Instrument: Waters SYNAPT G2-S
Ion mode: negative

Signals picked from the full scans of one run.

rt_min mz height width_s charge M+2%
0.07 116.973 1.5e2 1 - -
0.08 59.014 1.7e2 4 - -
0.09 173.012 1.2e2 2 - -
0.10 218.007 1.1e2 2 - -
0.12 116.973 1.3e2 2 - -
0.17 218.005 1.5e2 2 - -
0.18 59.013 9.0e1 2 - -
0.20 116.972 1.5e2 3 - -
0.21 82.954 1.6e2 7 - -
0.23 201.025 8.1e1 3 - -
0.23 116.973 1.5e2 3 - -
0.28 84.952 1.3e2 1 - -
0.28 284.267 9.8e1 4 - -
0.29 183.069 1.1e2 3 - -
0.31 232.926 1.5e2 1 - -
0.34 116.972 9.3e1 2 - -
0.35 82.954 1.4e2 3 - -
0.37 183.066 1.7e2 1 - -
0.39 116.973 1.3e2 3 - -
0.40 174.992 9.5e1 2 - -
0.44 116.973 1.5e2 7 - -
0.48 118.970 9.7e1 3 - -
0.50 59.013 1.3e2 2 - -
0.50 223.027 1.1e2 1 - -
0.50 284.268 9.3e1 3 - -
0.50 92.928 1.0e2 2 - -
0.53 208.934 6.6e1 2 - -
0.54 223.029 1.4e2 1 - -
0.55 59.014 1.7e2 1 - -
0.55 232.924 1.7e2 4 - -
0.58 218.007 1.2e2 3 - -
0.58 116.973 1.1e2 1 - -
0.59 201.026 1.2e2 1 - -
0.60 59.014 1.1e2 1 - -
0.61 183.066 9.1e1 1 - -
0.63 232.925 1.2e2 3 - -
0.66 183.065 9.1e1 2 - -
0.66 173.013 7.3e1 1 - -
0.67 116.973 1.4e2 5 - -
0.67 201.027 1.7e2 3 - -
0.68 172.958 1.7e2 6 - -
0.71 174.995 7.9e1 3 - -
0.72 173.014 9.5e1 2 - -
0.72 59.014 1.5e2 2 - -
0.78 218.007 1.7e2 2 - -
0.79 299.007 9.8e1 2 - -
0.79 232.975 1.4e2 3 - -
0.79 145.052 8.9e1 2 - -
0.80 256.236 9.6e1 1 - -
0.80 183.068 9.4e1 2 - -
0.84 232.925 1.8e2 7 - -
0.84 223.031 8.9e1 2 - -
0.85 59.014 1.7e2 2 - -
0.85 218.007 1.7e2 1 - -
0.86 116.973 1.1e2 2 - -
0.87 92.929 1.3e2 2 - -
0.88 173.014 1.0e2 2 - -
0.89 232.977 9.3e1 3 - -
0.93 116.973 1.3e2 3 - -
0.96 232.927 1.0e2 1 - -
0.97 116.972 1.3e2 5 - -
0.97 59.014 1.4e2 2 - -
1.01 218.006 1.0e2 2 - -
1.03 232.976 1.2e2 2 - -
1.05 183.066 9.1e1 1 - -
1.08 59.014 1.8e2 3 - -
1.08 201.025 1.3e2 2 - -
1.17 223.027 9.5e1 2 - -
1.17 154.947 9.7e1 1 - -
1.19 59.014 1.7e2 5 - -
1.19 178.051 8.5e1 2 - -
1.22 201.026 1.2e2 3 - -
1.22 59.014 1.2e2 3 - -
1.24 223.030 1.3e2 2 - -
1.24 218.008 1.1e2 3 - -
1.25 154.946 1.3e2 2 - -
1.25 85.030 1.3e2 1 - -
1.30 201.025 1.7e2 3 - -
1.31 183.067 1.2e2 1 - -
1.33 59.015 1.8e2 1 - -
1.33 223.029 1.6e2 2 - -
1.34 232.927 1.4e2 4 - -
1.38 59.014 1.2e2 2 - -
1.45 174.992 1.3e2 2 - -
1.46 173.015 9.2e1 2 - -
1.47 284.266 1.3e2 2 - -
1.50 59.013 1.4e2 2 - -
1.51 116.972 1.1e2 3 - -
1.53 174.992 9.1e1 2 - -
1.55 299.007 5.2e1 1 - -
1.56 218.009 1.6e2 5 - -
1.60 232.923 1.7e2 3 - -
1.61 223.028 1.6e2 2 - -
1.63 218.005 1.5e2 1 - -
1.64 173.012 1.4e2 2 - -
1.66 59.013 1.5e2 2 - -
1.67 218.006 1.3e2 3 - -
1.67 232.975 1.2e2 8 - -
1.68 178.050 1.0e2 3 - -
1.68 145.050 1.2e2 1 - -
1.70 154.947 1.5e2 2 - -
1.72 232.924 1.5e2 3 - -
1.72 84.794 7.5e1 2 - -
1.77 145.050 1.2e2 2 - -
1.78 255.230 1.5e2 3 - -
1.81 848.494 1.7e2 2 - -
1.81 374.255 1.5e2 3 - -
1.81 1146.633 1.3e2 3 - -
1.81 812.506 1.5e2 3 1 -
1.81 850.482 9.9e1 3 - -
1.81 92.928 1.3e2 3 - -
1.81 928.416 1.1e2 3 - -
1.82 613.280 1.6e2 3 - -
1.82 330.124 1.8e2 3 - -
1.82 178.051 1.2e2 2 - -
1.82 908.431 9.6e1 3 - -
1.82 925.275 9.3e1 1 - -
1.83 589.306 1.8e2 1 - -
1.83 187.099 1.2e2 2 - -
1.83 318.191 8.2e1 2 - -
1.84 145.052 8.0e1 1 - -
1.85 669.244 1.1e2 2 - -
1.85 201.026 7.4e1 3 - -
1.88 208.934 1.2e2 4 - -
1.88 84.952 5.5e1 1 - -
1.88 219.844 1.2e2 2 - -
1.89 158.846 1.3e2 3 - -
1.90 172.832 9.1e1 2 - -
1.91 160.843 1.1e2 4 - -
1.93 201.026 1.6e2 2 - -
1.94 208.935 1.4e2 1 - -
1.95 223.026 7.8e1 3 - -
1.97 145.053 8.4e1 2 - -
1.98 193.088 9.7e1 2 - -
1.98 116.972 1.4e2 1 - -
1.98 59.013 1.1e2 1 - -
2.03 223.028 1.4e2 4 - -
2.06 232.978 1.2e2 2 - -
2.07 218.008 1.3e2 1 - -
2.08 183.067 1.7e2 3 - -
2.08 256.239 1.1e2 2 - -
2.09 201.024 1.2e2 2 - -
2.10 232.926 1.8e2 1 - -
2.11 218.009 1.3e2 1 - -
2.12 232.923 1.5e2 1 - -
2.12 174.993 9.7e1 2 - -
2.13 59.014 1.4e2 4 - -
2.13 94.926 1.1e2 2 - -
2.13 84.951 1.1e2 1 - -
2.16 223.029 1.0e2 4 - -
2.19 112.986 1.4e2 2 - -
2.20 232.924 1.5e2 3 - -
2.20 232.977 1.2e2 5 - -
2.21 218.007 1.2e2 5 - -
2.21 174.992 1.1e2 4 - -
2.27 178.052 1.6e2 1 - -
2.27 172.959 1.5e2 2 - -
2.29 223.029 1.1e2 1 - -
2.30 284.268 1.3e2 3 - -
2.30 183.066 8.1e1 3 - -
2.31 59.014 1.1e2 2 - -
2.32 116.973 1.5e2 3 - -
2.34 232.978 1.6e2 2 - -
2.35 178.052 1.1e2 4 - -
2.36 154.947 1.2e2 1 - -
2.37 174.993 8.4e1 2 - -
2.38 232.976 1.1e2 1 - -
2.39 59.014 9.0e1 2 - -
2.40 201.027 1.2e2 2 - -
2.41 218.007 9.1e1 2 - -
2.43 284.267 1.7e2 1 - -
2.43 178.051 1.0e2 4 - -
2.47 172.958 1.5e2 8 - -
2.48 232.976 1.2e2 3 - -
2.49 223.030 9.7e1 2 - -
2.50 173.013 1.4e2 2 - -
2.51 232.925 1.1e2 1 - -
2.52 183.067 1.7e2 2 - -
2.55 232.976 1.0e2 2 - -
2.55 284.267 1.3e2 2 - -
2.56 201.026 1.1e2 1 - -
2.56 232.926 1.6e2 2 - -
2.57 116.973 1.2e2 3 - -
2.58 223.028 1.3e2 4 - -
2.58 183.069 1.2e2 2 - -
2.60 284.267 6.8e1 1 - -
2.61 92.928 9.6e1 1 - -
2.61 232.978 1.4e2 2 - -
2.63 116.973 1.2e2 2 - -
2.65 208.936 8.7e1 2 - -
2.65 223.029 7.9e1 3 - -
2.70 145.052 7.6e1 1 - -
2.70 84.952 1.0e2 2 - -
2.72 59.014 1.4e2 6 - -
2.72 232.923 1.3e2 1 - -
2.72 172.959 1.5e2 4 - -
2.72 154.951 1.4e2 2 - -
2.72 232.927 1.3e2 2 - -
2.76 284.269 1.3e2 3 - -
2.77 118.970 1.2e2 1 - -
2.77 82.954 1.7e2 3 - -
2.77 116.973 1.5e2 4 - -
2.78 223.030 1.1e2 2 - -
2.79 59.013 1.6e2 2 - -
2.80 154.949 1.2e2 2 - -
2.83 232.977 7.7e1 1 - -
2.84 154.949 1.0e2 1 - -
2.86 59.014 1.3e2 2 - -
2.91 116.973 1.4e2 6 - -
2.91 174.994 8.1e1 3 - -
2.92 223.028 1.3e2 4 - -
2.93 201.027 1.4e2 1 - -
2.93 59.013 1.2e2 2 - -
2.94 218.008 1.5e2 1 - -
2.94 183.067 1.3e2 3 - -
2.96 92.928 1.8e2 1 - -
2.96 284.270 8.6e1 2 - -
2.98 218.008 1.5e2 2 - -
3.00 183.066 8.9e1 1 - -
3.02 84.951 1.1e2 2 - -
3.03 232.925 1.6e2 3 - -
3.05 218.008 1.7e2 4 - -
3.07 201.026 1.3e2 1 - -
3.07 92.928 8.6e1 1 - -
3.09 232.976 1.0e2 2 - -
3.16 92.929 8.6e1 3 - -
3.18 218.008 1.4e2 2 - -
3.19 223.030 9.4e1 4 - -
3.20 147.068 9.6e1 2 - -
3.20 59.014 1.5e2 2 - -
3.20 183.067 8.6e1 1 - -
3.22 232.929 1.0e2 2 - -
3.22 173.013 1.3e2 2 - -
3.26 183.066 1.6e2 2 - -
3.27 154.947 1.6e2 2 - -
3.30 116.973 1.5e2 6 - -
3.36 232.928 1.4e2 3 - -
3.37 154.947 1.7e2 2 - -
3.39 232.925 1.2e2 2 - -
3.41 218.008 1.6e2 3 - -
3.44 223.031 1.5e2 2 - -
3.44 201.027 1.3e2 2 - -
3.47 116.973 1.2e2 2 - -
3.49 201.027 9.6e1 2 - -
3.49 218.007 1.1e2 2 - -
3.50 284.268 1.1e2 2 - -
3.51 218.010 1.6e2 1 - -
3.53 82.955 1.7e2 3 - -
3.61 223.028 1.2e2 3 - -
3.62 232.976 1.2e2 3 - -
3.63 255.230 1.3e2 3 - -
3.64 218.008 1.4e2 4 - -
3.66 223.030 1.6e2 2 - -
3.67 116.973 1.6e2 1 - -
3.69 284.270 1.5e2 1 - -
3.70 218.007 1.4e2 2 - -
3.74 218.009 1.5e2 4 - -
3.74 169.001 8.6e1 2 - -
3.79 201.026 9.5e1 2 - -
3.80 183.066 1.3e2 2 - -
3.80 232.975 1.3e2 1 - -
3.84 232.923 1.3e2 3 - -
3.84 59.014 1.0e2 3 - -
3.85 223.028 1.2e2 4 - -
3.88 183.067 1.4e2 1 - -
3.91 218.007 1.7e2 4 - -
3.91 59.014 1.0e2 3 - -
3.98 232.975 1.2e2 3 - -
4.01 85.029 8.9e1 4 - -
4.04 232.974 1.5e2 1 - -
4.05 183.067 1.1e2 3 - -
4.05 59.013 1.6e2 2 - -
4.06 187.095 1.2e2 1 - -
4.06 218.006 1.7e2 2 - -
4.07 173.014 1.6e2 1 - -
4.08 284.268 1.7e2 2 - -
4.15 223.029 1.4e2 2 - -
4.16 223.027 1.5e2 1 - -
4.18 59.014 1.7e2 4 - -
4.23 232.924 1.5e2 11 - -
4.23 82.954 1.6e2 2 - -
4.23 232.974 8.3e1 1 - -
4.24 116.972 1.4e2 3 - -
4.25 183.066 1.2e2 2 - -
4.26 173.014 1.2e2 1 - -
4.26 174.992 8.7e1 1 - -
4.27 201.025 9.2e1 2 - -
4.28 82.954 1.4e2 3 - -
4.28 225.008 1.2e2 1 - -
4.30 172.957 1.7e2 3 - -
4.30 178.050 8.5e1 2 - -
4.31 145.051 1.8e2 1 - -
4.33 922.627 1.6e2 5 - -
4.35 301.098 1.8e2 4 - -
4.35 717.410 1.5e2 2 - -
4.35 173.014 1.3e2 1 - -
4.35 223.028 1.7e2 2 - -
4.35 218.006 1.6e2 2 - -
4.35 145.051 1.5e2 2 - -
4.36 172.958 1.4e2 1 - -
4.36 237.123 9.8e1 3 - -
4.38 158.118 1.1e2 3 - -
4.39 302.235 1.2e2 3 - -
4.40 145.052 1.3e2 2 - -
4.40 717.416 1.2e2 1 - -
4.41 183.064 1.5e2 1 - -
4.42 225.112 1.2e2 3 - -
4.47 232.924 1.3e2 4 - -
4.47 154.947 1.4e2 6 - -
4.51 284.269 1.2e2 2 - -
4.54 218.006 1.7e2 2 - -
4.54 232.974 9.7e1 2 - -
4.56 59.014 1.1e2 1 - -
4.57 82.954 1.6e2 3 - -
4.58 374.992 1.2e2 2 - -
4.58 116.972 1.4e2 3 - -
4.59 223.029 9.5e1 2 - -
4.60 59.014 1.4e2 2 - -
4.60 173.012 1.0e2 3 - -
4.62 116.971 1.3e2 1 - -
4.63 218.006 1.1e2 3 - -
4.63 174.992 1.1e2 2 - -
4.64 223.026 1.6e2 3 - -
4.67 59.014 1.0e2 4 - -
4.68 201.026 9.8e1 5 - -
4.71 116.972 1.4e2 7 - -
4.73 218.006 1.6e2 5 - -
4.73 92.928 1.0e2 2 - -
4.73 143.109 6.5e1 2 - -
4.73 201.028 7.5e1 1 - -
4.74 223.029 8.9e1 2 - -
4.75 232.924 1.4e2 3 - -
4.76 174.992 1.2e2 3 - -
4.77 284.269 8.9e1 2 - -
4.80 223.029 1.1e2 3 - -
4.84 116.972 1.4e2 8 - -
4.84 232.975 1.0e2 1 - -
4.86 187.096 7.0e1 3 - -
4.87 201.026 1.5e2 6 - -
4.87 223.028 1.0e2 3 - -
4.90 82.954 1.7e2 4 - -
4.90 284.267 1.2e2 3 - -
4.92 232.923 1.7e2 2 - -
4.92 232.973 1.5e2 2 - -
4.94 183.065 1.0e2 2 - -
4.94 174.990 9.4e1 2 - -
4.95 178.050 1.1e2 2 - -
4.96 154.947 1.8e2 3 - -
4.98 232.924 1.7e2 2 - -
4.99 59.013 1.3e2 2 - -
5.01 299.004 6.9e1 1 - -
5.03 256.236 1.7e2 2 - -
5.04 116.972 1.4e2 5 - -
5.05 172.957 1.7e2 1 - -
5.08 173.013 1.5e2 2 - -
5.08 218.006 1.6e2 3 - -
5.15 256.237 9.5e1 1 - -
5.17 183.067 1.4e2 1 - -
5.17 255.229 1.2e2 2 - -
5.19 84.951 8.8e1 1 - -
5.20 59.013 1.0e2 2 - -
5.24 218.004 1.4e2 1 - -
5.24 173.013 8.4e1 1 - -
5.24 172.957 1.7e2 2 - -
5.24 232.923 1.7e2 2 - -
5.26 154.947 1.8e2 4 - -
5.27 218.005 1.5e2 2 - -
5.30 92.927 1.1e2 4 - -
5.31 284.269 1.3e2 2 - -
5.37 232.975 1.0e2 2 - -
5.37 59.014 1.6e2 2 - -
5.38 183.066 9.3e1 2 - -
5.39 218.007 1.3e2 6 - -
5.42 154.948 1.2e2 2 - -
5.44 201.026 1.5e2 2 - -
5.45 178.051 9.4e1 2 - -
5.46 232.926 1.3e2 1 - -
5.47 84.951 6.0e1 1 - -
5.48 232.924 1.2e2 3 - -
5.49 173.014 7.2e1 2 - -
5.51 201.026 1.2e2 2 - -
5.52 218.007 1.7e2 5 - -
5.56 284.271 1.3e2 1 - -
5.59 232.926 1.7e2 2 - -
5.59 116.973 1.3e2 3 - -
5.60 201.026 1.5e2 3 - -
5.62 223.028 1.1e2 1 - -
5.62 174.993 8.1e1 1 - -
5.63 232.976 1.6e2 3 - -
5.65 183.067 1.4e2 2 - -
5.70 201.026 1.2e2 3 - -
5.73 183.067 1.4e2 2 - -
5.77 223.028 9.4e1 3 - -
5.79 59.014 1.7e2 5 - -
5.82 92.928 8.3e1 2 - -
5.85 201.026 1.4e2 1 - -
5.86 223.028 1.4e2 2 - -
5.86 173.015 8.0e1 2 - -
5.90 154.948 1.6e2 1 - -
5.90 59.014 1.4e2 2 - -
